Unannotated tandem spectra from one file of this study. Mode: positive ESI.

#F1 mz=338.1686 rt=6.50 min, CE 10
idx|Product m/z|height
1|338.169|999

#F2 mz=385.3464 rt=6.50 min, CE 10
idx|Product m/z|height
1|172.097|7
2|367.336|29
3|385.346|999

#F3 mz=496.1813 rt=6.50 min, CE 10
idx|Product m/z|height
1|495.833|11
2|496.181|999
3|496.340|32

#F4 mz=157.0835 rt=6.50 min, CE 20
idx|Product m/z|height
1|53.939|69
2|56.965|999
3|72.937|48
4|74.938|158
5|92.948|64
6|97.991|194
7|112.976|114
8|113.964|31
9|115.964|461
10|116.002|148
11|125.002|51
12|131.974|73
13|132.982|59
14|133.975|366
15|134.012|117
16|149.985|36
17|151.961|34
18|152.023|41
19|157.083|627

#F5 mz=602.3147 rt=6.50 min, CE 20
idx|Product m/z|height
1|86.097|26
2|175.108|22
3|185.128|119
4|283.104|23
5|289.151|104
6|314.171|133
7|354.177|25
8|371.193|82
9|396.188|22
10|400.183|62
11|400.219|35
12|410.203|21
13|418.193|276
14|419.196|27
15|428.214|107
16|457.241|30
17|467.225|27
18|485.235|101
19|489.230|33
20|556.308|19
21|584.304|78
22|602.314|999

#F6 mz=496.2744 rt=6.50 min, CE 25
idx|Product m/z|height
1|104.107|20
2|154.086|52
3|171.113|13
4|172.097|60
5|184.073|31
6|197.128|14
7|215.139|25
8|245.149|5
9|263.160|5
10|306.202|6
11|307.174|8
12|342.202|10
13|478.263|9
14|496.274|999

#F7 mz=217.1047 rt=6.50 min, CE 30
idx|Product m/z|height
1|56.965|40
2|70.065|26
3|71.049|16
4|72.081|40
5|80.948|15
6|84.045|16
7|84.081|24
8|84.960|23
9|91.054|20
10|105.070|14
11|114.972|94
12|126.091|41
13|131.002|17
14|132.982|14
15|144.081|25
16|149.012|82
17|166.979|19
18|167.023|36
19|176.972|19
20|198.113|52
21|200.128|62
22|217.105|999

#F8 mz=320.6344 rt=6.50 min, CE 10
idx|Product m/z|height
1|72.081|731
2|86.096|68
3|164.921|34
4|231.055|58
5|255.875|42
6|261.028|63
7|271.100|363
8|276.075|44
9|277.079|316
10|278.853|103
11|278.946|50
12|279.910|59
13|279.989|45
14|292.099|34
15|296.863|999
16|296.958|47
17|297.027|37
18|297.922|170
19|302.970|63
20|314.874|288
21|315.931|82

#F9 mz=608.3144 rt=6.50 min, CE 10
idx|Product m/z|height
1|178.229|5
2|608.314|999

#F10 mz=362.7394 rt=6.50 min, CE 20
idx|Product m/z|height
1|154.086|125
2|171.113|362
3|172.097|107
4|184.121|29
5|214.155|36
6|269.173|58
7|290.203|131
8|290.693|122
9|291.196|39
10|299.208|919
11|299.709|252
12|300.211|28
13|353.734|191
14|354.225|174
15|354.728|59
16|362.739|999

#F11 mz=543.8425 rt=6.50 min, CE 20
idx|Product m/z|height
1|154.086|9
2|171.113|14
3|172.097|86
4|215.139|85
5|245.150|34
6|306.203|32
7|342.202|35
8|415.255|20
9|421.771|17
10|433.265|15
11|458.297|20
12|534.837|19
13|535.340|7
14|543.843|999

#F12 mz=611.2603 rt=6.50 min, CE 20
idx|Product m/z|height
1|255.143|6
2|346.086|15
3|369.187|9
4|438.719|11
5|496.232|23
6|496.734|9
7|497.246|6
8|538.723|14
9|539.224|5
10|552.720|48
11|553.221|19
12|553.746|9
13|561.725|20
14|602.254|30
15|602.751|25
16|603.251|9
17|611.260|999

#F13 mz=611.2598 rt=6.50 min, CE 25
idx|Product m/z|height
1|86.095|27
2|110.070|87
3|231.060|39
4|255.144|40
5|346.087|173
6|369.187|59
7|438.719|63
8|459.171|36
9|496.233|106
10|496.734|41
11|497.246|35
12|538.722|127
13|539.223|65
14|552.720|152
15|553.221|67
16|553.747|49
17|561.725|96
18|562.227|34
19|602.255|86
20|602.751|90
21|603.252|29
22|611.260|999

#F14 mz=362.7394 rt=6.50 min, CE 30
idx|Product m/z|height
1|153.102|101
2|154.086|999
3|155.089|77
4|171.113|626
5|172.097|184
6|172.116|43
7|184.120|135
8|196.144|161
9|197.128|169
10|206.143|49
11|214.155|158
12|269.173|206
13|281.197|53
14|281.689|208
15|282.192|57
16|290.202|192
17|290.694|427
18|291.196|125
19|299.208|319
20|299.709|90
21|353.734|54
22|354.225|78

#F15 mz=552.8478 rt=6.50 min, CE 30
idx|Product m/z|height
1|154.086|635
2|155.089|44
3|171.113|61
4|172.097|197
5|189.123|43
6|197.128|189
7|214.155|38
8|215.139|999
9|216.143|77
10|306.202|447
11|336.718|97
12|342.202|802
13|343.206|105
14|367.234|192
15|385.245|44
16|400.249|131
17|400.752|45
18|433.266|293
19|434.269|54
20|458.297|223
21|549.362|42
22|552.850|156

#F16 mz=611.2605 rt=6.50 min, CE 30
idx|Product m/z|height
1|72.078|160
2|86.094|251
3|110.069|986
4|185.054|128
5|203.064|153
6|231.059|361
7|255.143|238
8|317.655|177
9|346.087|999
10|347.090|106
11|369.186|298
12|438.719|177
13|480.218|170
14|496.233|222
15|497.245|141
16|538.723|519
17|539.224|241
18|552.720|251
19|553.221|108
20|561.725|174
21|602.255|145
22|611.260|633

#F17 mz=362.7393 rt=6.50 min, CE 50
idx|Product m/z|height
1|82.065|63
2|110.060|57
3|110.096|56
4|126.091|58
5|136.076|34
6|153.102|314
7|154.086|999
8|155.090|72
9|171.113|172
10|172.097|63
11|196.145|191
12|197.128|166
13|214.155|37

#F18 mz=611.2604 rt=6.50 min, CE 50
idx|Product m/z|height
1|72.079|59
2|83.059|49
3|86.095|168
4|88.038|128
5|93.043|50
6|110.070|999
7|111.073|40
8|155.091|55
9|156.075|39
10|167.091|44
11|185.054|182
12|195.086|32
13|201.122|43
14|203.065|124
15|221.102|55
16|231.060|164
17|249.097|81
18|255.144|53
19|266.124|46
20|267.108|44
21|335.145|67
22|346.087|62

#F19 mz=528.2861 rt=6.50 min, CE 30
idx|Product m/z|height
1|70.065|344
2|74.060|98
3|84.081|115
4|86.097|777
5|100.076|102
6|102.055|233
7|110.072|211
8|129.102|612
9|145.097|197
10|155.082|140
11|173.092|172
12|187.108|999
13|200.139|126
14|249.098|80
15|251.150|96
16|267.109|119
17|315.203|80
18|328.234|88
19|386.240|99
20|416.214|93
21|439.195|97
22|514.335|102

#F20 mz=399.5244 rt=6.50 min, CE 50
idx|Product m/z|height
1|56.965|210
2|60.056|226
3|70.065|999
4|84.045|162
5|84.081|415
6|86.097|475
7|90.055|155
8|110.072|150
9|112.087|487
10|129.102|172
11|157.109|306
12|183.149|213
13|197.012|281
14|205.111|178
15|215.023|170
16|222.992|122
17|225.171|726
18|241.002|289
19|242.198|284
20|270.192|144
21|354.202|166
22|371.240|296

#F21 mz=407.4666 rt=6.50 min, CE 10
idx|Product m/z|height
1|86.095|132
2|87.054|43
3|266.134|34
4|303.177|26
5|319.174|30
6|322.677|35
7|328.840|27
8|366.201|24
9|366.864|29
10|389.208|46
11|398.953|145
12|399.204|103
13|399.454|46
14|399.705|22
15|402.964|82
16|403.210|645
17|403.461|498
18|403.711|236
19|403.962|69
20|404.215|176
21|404.884|50
22|407.466|999

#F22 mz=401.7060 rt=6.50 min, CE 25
idx|Product m/z|height
1|72.081|201
2|84.045|50
3|86.096|999
4|87.100|58
5|102.055|92
6|132.102|209
7|172.072|42
8|199.072|50
9|227.066|62
10|240.134|73
11|298.140|91
12|326.134|43
13|329.158|51
14|336.803|72
15|337.834|113
16|350.865|72
17|354.810|46
18|355.806|181
19|373.816|48
20|378.797|43
21|379.789|107
22|396.235|72

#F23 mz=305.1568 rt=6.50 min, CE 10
idx|Product m/z|height
1|164.920|11
2|205.002|21
3|223.012|14
4|240.999|12
5|264.892|12
6|264.961|10
7|265.023|324
8|265.049|12
9|276.898|14
10|281.876|12
11|282.028|11
12|282.972|34
13|283.034|116
14|283.060|100
15|287.237|11
16|301.070|31
17|305.157|999

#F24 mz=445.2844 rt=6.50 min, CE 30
idx|Product m/z|height
1|98.096|199
2|100.112|291
3|110.071|49
4|126.128|277
5|135.003|56
6|164.921|78
7|208.133|57
8|209.165|314
9|227.175|607
10|228.179|42
11|253.191|334
12|285.163|43
13|324.264|999
14|325.268|145
15|350.280|306
16|351.283|52
17|358.252|204
18|367.306|429
19|368.310|76
20|401.294|351
21|402.297|70
22|445.283|74

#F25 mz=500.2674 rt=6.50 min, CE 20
idx|Product m/z|height
1|86.094|14
2|87.053|10
3|172.070|11
4|319.139|11
5|336.165|15
6|371.685|35
7|372.186|15
8|403.204|15
9|414.229|15
10|428.226|34
11|428.728|18
12|462.923|10
13|477.822|28
14|488.589|15
15|492.256|27
16|492.757|13
17|494.592|90
18|494.926|81
19|495.260|21
20|495.834|148
21|497.908|12
22|500.267|999

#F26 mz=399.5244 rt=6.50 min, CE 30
idx|Product m/z|height
1|60.056|227
2|70.065|230
3|84.081|203
4|86.097|356
5|90.055|228
6|112.087|200
7|115.050|158
8|129.102|358
9|147.077|142
10|157.109|149
11|225.171|198
12|241.002|162
13|270.193|324
14|318.845|152
15|335.117|348
16|353.127|636
17|357.072|212
18|364.150|152
19|371.240|999
20|372.243|164
21|375.203|188
22|381.225|161

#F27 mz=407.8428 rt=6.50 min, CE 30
idx|Product m/z|height
1|72.079|280
2|86.095|460
3|88.038|999
4|110.070|956
5|118.085|83
6|143.044|92
7|159.075|85
8|185.055|774
9|201.122|334
10|203.065|369
11|203.081|98
12|221.102|91
13|231.060|251
14|249.097|165
15|255.144|136
16|267.108|102
17|317.656|320
18|318.158|93
19|369.188|169
20|373.172|234
21|373.674|88
22|382.178|102

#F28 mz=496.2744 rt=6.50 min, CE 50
idx|Product m/z|height
1|110.096|37
2|153.102|42
3|154.086|521
4|155.090|36
5|171.113|39
6|172.097|71
7|184.074|40
8|194.079|252
9|196.145|54
10|197.128|104
11|211.105|42
12|212.089|43
13|237.121|74
14|279.143|153
15|282.143|33
16|289.164|178
17|307.174|999
18|308.177|82
19|478.264|78
20|496.275|286

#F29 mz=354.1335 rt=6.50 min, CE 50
idx|Product m/z|height
1|143.013|235
2|153.102|87
3|154.086|249
4|161.023|213
5|166.017|234
6|183.044|142
7|184.028|999
8|201.055|226
9|202.039|367
10|209.060|302
11|210.044|85
12|226.086|208
13|227.070|797
14|228.054|85
15|245.081|165
16|252.066|103
17|270.076|173
18|291.102|63
19|300.102|55
20|318.112|127
21|336.123|153
22|354.133|69

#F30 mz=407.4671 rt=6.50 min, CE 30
idx|Product m/z|height
1|70.027|115
2|70.063|54
3|84.043|373
4|84.079|46
5|86.095|999
6|87.054|284
7|88.038|108
8|101.070|229
9|120.079|130
10|130.048|53
11|172.071|76
12|203.080|103
13|303.177|73
14|319.139|61
15|322.169|45
16|336.166|132
17|336.668|54
18|357.687|92
19|363.172|47
20|371.685|193
21|372.186|85
22|400.194|53

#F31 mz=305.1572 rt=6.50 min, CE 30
idx|Product m/z|height
1|84.960|88
2|90.977|28
3|102.970|27
4|158.996|21
5|162.991|23
6|177.007|25
7|191.880|43
8|207.031|15
9|210.950|18
10|226.893|39
11|227.894|13
12|228.961|25
13|240.910|14
14|241.876|16
15|253.880|94
16|254.888|14
17|255.040|29
18|265.024|13
19|273.050|37
20|287.127|86
21|294.873|15
22|305.157|999

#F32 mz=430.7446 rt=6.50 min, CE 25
idx|Product m/z|height
1|98.984|6
2|102.091|8
3|154.086|55
4|171.113|22
5|172.097|67
6|173.100|7
7|197.128|12
8|213.123|6
9|215.139|25
10|336.211|8
11|337.219|7
12|342.202|10
13|355.012|24
14|386.055|46
15|387.056|8
16|390.163|6
17|404.063|7
18|430.745|999

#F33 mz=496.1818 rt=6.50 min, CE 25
idx|Product m/z|height
1|182.118|375
2|320.149|936
3|321.153|110
4|442.738|54
5|496.181|999

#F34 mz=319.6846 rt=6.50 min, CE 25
idx|Product m/z|height
1|72.081|999
2|80.948|65
3|87.055|236
4|88.039|115
5|110.071|652
6|118.086|163
7|127.087|250
8|141.102|196
9|152.070|80
10|169.097|239
11|186.124|810
12|208.989|105
13|209.140|65
14|214.119|76
15|237.135|141
16|255.145|696
17|255.874|188
18|272.853|82
19|272.868|87
20|276.955|71
21|290.878|113
22|308.172|201

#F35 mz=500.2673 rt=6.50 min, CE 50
idx|Product m/z|height
1|70.027|405
2|70.063|225
3|80.946|138
4|84.042|241
5|84.079|675
6|86.094|639
7|87.053|441
8|88.037|291
9|101.069|174
10|110.069|999
11|112.085|113
12|120.079|690
13|127.048|128
14|129.100|443
15|172.070|103
16|175.117|206
17|177.100|101
18|197.127|125
19|209.102|102
20|225.097|260
21|272.134|113
22|296.134|138

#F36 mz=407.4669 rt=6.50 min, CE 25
idx|Product m/z|height
1|70.027|98
2|84.043|312
3|86.095|999
4|87.054|310
5|87.098|57
6|88.038|97
7|101.069|209
8|120.079|77
9|130.048|52
10|147.075|50
11|172.070|79
12|203.080|90
13|303.177|80
14|319.140|69
15|319.174|56
16|336.165|79
17|357.687|88
18|358.188|37
19|365.826|36
20|371.685|197
21|372.186|71
22|400.194|46

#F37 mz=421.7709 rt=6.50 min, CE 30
idx|Product m/z|height
1|154.086|999
2|155.089|81
3|171.113|218
4|172.097|523
5|196.145|69
6|197.128|282
7|214.155|83
8|215.139|471
9|255.176|158
10|287.208|69
11|318.707|62
12|327.713|120
13|340.229|103
14|342.203|82
15|349.234|549
16|349.735|162
17|354.134|94
18|367.233|122
19|376.116|194
20|385.244|58
21|412.764|112
22|421.772|59

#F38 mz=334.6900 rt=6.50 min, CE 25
idx|Product m/z|height
1|84.960|53
2|86.096|999
3|90.055|940
4|110.071|341
5|149.023|125
6|221.914|83
7|225.098|93
8|226.894|85
9|248.901|128
10|252.873|81
11|260.114|72
12|265.904|130
13|266.911|58
14|270.839|172
15|270.869|63
16|276.169|90
17|278.125|83
18|288.840|64
19|288.880|95
20|293.898|83
21|296.135|233
22|306.850|96

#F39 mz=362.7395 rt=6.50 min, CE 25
idx|Product m/z|height
1|153.102|62
2|154.086|620
3|155.089|44
4|171.113|699
5|172.097|270
6|172.116|52
7|184.120|144
8|196.144|65
9|197.128|94
10|214.155|129
11|269.173|186
12|281.689|143
13|290.202|269
14|290.693|444
15|291.196|117
16|299.208|999
17|299.709|275
18|345.221|46
19|353.734|120
20|354.225|217
21|354.728|95
22|362.739|282

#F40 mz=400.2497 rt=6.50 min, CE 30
idx|Product m/z|height
1|154.086|582
2|155.090|42
3|171.113|66
4|172.097|999
5|173.100|70
6|184.073|37
7|197.128|45
8|245.150|36
9|255.176|71
10|264.181|90
11|318.708|34
12|327.713|242
13|328.216|82
14|336.718|71
15|367.234|78
16|391.245|38
17|400.250|81

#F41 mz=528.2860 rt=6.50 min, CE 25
idx|Product m/z|height
1|70.065|194
2|86.097|525
3|100.076|82
4|102.055|170
5|110.072|108
6|129.102|371
7|145.097|252
8|155.082|156
9|173.092|284
10|187.108|993
11|284.124|139
12|365.709|234
13|366.211|74
14|386.241|112
15|439.193|107
16|504.608|99
17|514.334|113
18|516.290|167
19|516.791|95
20|522.282|123
21|522.616|132
22|528.286|999

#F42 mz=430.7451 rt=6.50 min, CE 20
idx|Product m/z|height
1|154.086|8
2|171.113|6
3|172.097|23
4|215.139|8
5|355.012|9
6|386.055|56
7|387.057|9
8|430.745|999

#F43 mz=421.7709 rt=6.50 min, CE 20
idx|Product m/z|height
1|154.086|119
2|171.113|61
3|172.097|180
4|189.123|31
5|197.129|31
6|215.139|192
7|327.713|94
8|342.203|92
9|348.742|22
10|349.234|416
11|349.735|144
12|350.237|26
13|354.134|86
14|357.748|69
15|358.247|23
16|376.116|260
17|391.246|24
18|403.760|29
19|412.766|536
20|413.267|202
21|413.767|39
22|421.771|999

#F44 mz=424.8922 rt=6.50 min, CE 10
idx|Product m/z|height
1|424.172|15
2|424.892|999
3|425.193|10
4|425.226|689
5|425.288|57
6|425.339|6
7|425.364|5

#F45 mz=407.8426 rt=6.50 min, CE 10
idx|Product m/z|height
1|86.095|7
2|88.038|9
3|185.054|7
4|203.065|16
5|231.060|57
6|317.656|9
7|346.087|12
8|382.179|34
9|382.678|14
10|395.836|8
11|396.165|16
12|401.839|61
13|402.173|40
14|403.211|16
15|403.460|15
16|403.713|5
17|407.842|999

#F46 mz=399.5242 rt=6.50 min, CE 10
idx|Product m/z|height
1|255.196|53
2|335.116|486
3|336.121|70
4|353.127|787
5|354.130|106
6|358.132|891
7|359.023|111
8|359.136|148
9|376.143|999
10|377.146|178
11|393.855|65

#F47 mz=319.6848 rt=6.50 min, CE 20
idx|Product m/z|height
1|72.081|490
2|87.055|201
3|88.039|128
4|110.071|210
5|118.086|96
6|127.087|118
7|141.102|121
8|169.097|176
9|186.124|999
10|187.127|63
11|208.990|153
12|214.118|146
13|237.135|64
14|255.145|541
15|255.874|160
16|272.854|65
17|273.885|49
18|276.954|47
19|278.897|47
20|290.878|54
21|295.891|45
22|308.172|191

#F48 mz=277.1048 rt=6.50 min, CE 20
idx|Product m/z|height
1|57.070|12
2|81.070|11
3|86.096|12
4|95.085|12
5|107.086|12
6|121.101|15
7|133.101|13
8|135.117|23
9|164.920|14
10|189.044|30
11|204.933|13
12|207.054|16
13|213.922|17
14|230.982|16
15|233.070|79
16|235.170|19
17|235.870|13
18|251.080|16
19|253.881|26
20|259.116|14
21|259.206|24
22|277.105|999

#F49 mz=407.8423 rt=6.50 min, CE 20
idx|Product m/z|height
1|72.081|151
2|86.097|433
3|88.039|999
4|110.071|233
5|118.086|77
6|159.077|82
7|185.056|885
8|186.059|59
9|201.123|171
10|203.066|870
11|203.081|127
12|229.119|92
13|231.061|756
14|317.656|182
15|318.158|72
16|346.088|216
17|354.130|106
18|369.188|185
19|373.172|161
20|373.673|63
21|382.178|198
22|382.679|68

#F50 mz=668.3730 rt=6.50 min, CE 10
idx|Product m/z|height
1|668.261|24
2|668.372|999

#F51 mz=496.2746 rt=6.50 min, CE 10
idx|Product m/z|height
1|495.315|9
2|495.812|19
3|496.066|12
4|496.274|999
5|496.652|36

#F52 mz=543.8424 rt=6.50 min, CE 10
idx|Product m/z|height
1|543.255|17
2|543.353|58
3|543.843|999
4|544.018|5

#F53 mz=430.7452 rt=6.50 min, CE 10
idx|Product m/z|height
1|386.053|7
2|430.745|999

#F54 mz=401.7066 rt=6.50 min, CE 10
idx|Product m/z|height
1|72.081|23
2|86.097|672
3|132.102|344
4|245.077|51
5|298.140|29
6|303.166|29
7|326.134|34
8|327.155|50
9|332.948|33
10|377.984|28
11|383.332|33
12|383.696|25
13|384.188|165
14|384.689|34
15|392.701|188
16|393.202|90
17|401.706|999

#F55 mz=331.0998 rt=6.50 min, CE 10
idx|Product m/z|height
1|155.068|360
2|199.021|30
3|248.900|17
4|266.910|21
5|284.936|19
6|289.095|12
7|289.927|40
8|290.922|22
9|307.914|19
10|308.868|27
11|308.899|192
12|308.987|37
13|313.274|17
14|331.100|999

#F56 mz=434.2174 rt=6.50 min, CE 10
idx|Product m/z|height
1|434.217|999

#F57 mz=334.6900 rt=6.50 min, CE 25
idx|Product m/z|height
1|86.096|817
2|87.099|31
3|90.055|999
4|110.071|194
5|143.118|41
6|149.023|39
7|161.018|54
8|171.113|37
9|203.139|43
10|225.098|65
11|251.150|66
12|260.114|38
13|276.168|212
14|278.125|64
15|296.135|205
16|308.171|39

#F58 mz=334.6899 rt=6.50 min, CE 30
idx|Product m/z|height
1|86.096|999
2|87.099|41
3|90.054|793
4|110.071|424
5|143.117|41
6|149.023|50
7|161.018|54
8|171.113|33
9|178.134|44
10|223.155|46
11|225.098|108
12|251.150|92
13|260.114|80
14|276.169|51
15|278.125|115
16|290.161|42
17|296.135|301
18|297.138|30
19|308.172|54

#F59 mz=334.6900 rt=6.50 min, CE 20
idx|Product m/z|height
1|86.096|374
2|90.054|999
3|110.071|45
4|149.023|34
5|161.018|38
6|203.139|52
7|276.168|376
8|296.135|82

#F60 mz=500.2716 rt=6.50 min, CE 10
idx|Product m/z|height
1|500.271|999

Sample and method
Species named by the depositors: Homo sapiens
Title: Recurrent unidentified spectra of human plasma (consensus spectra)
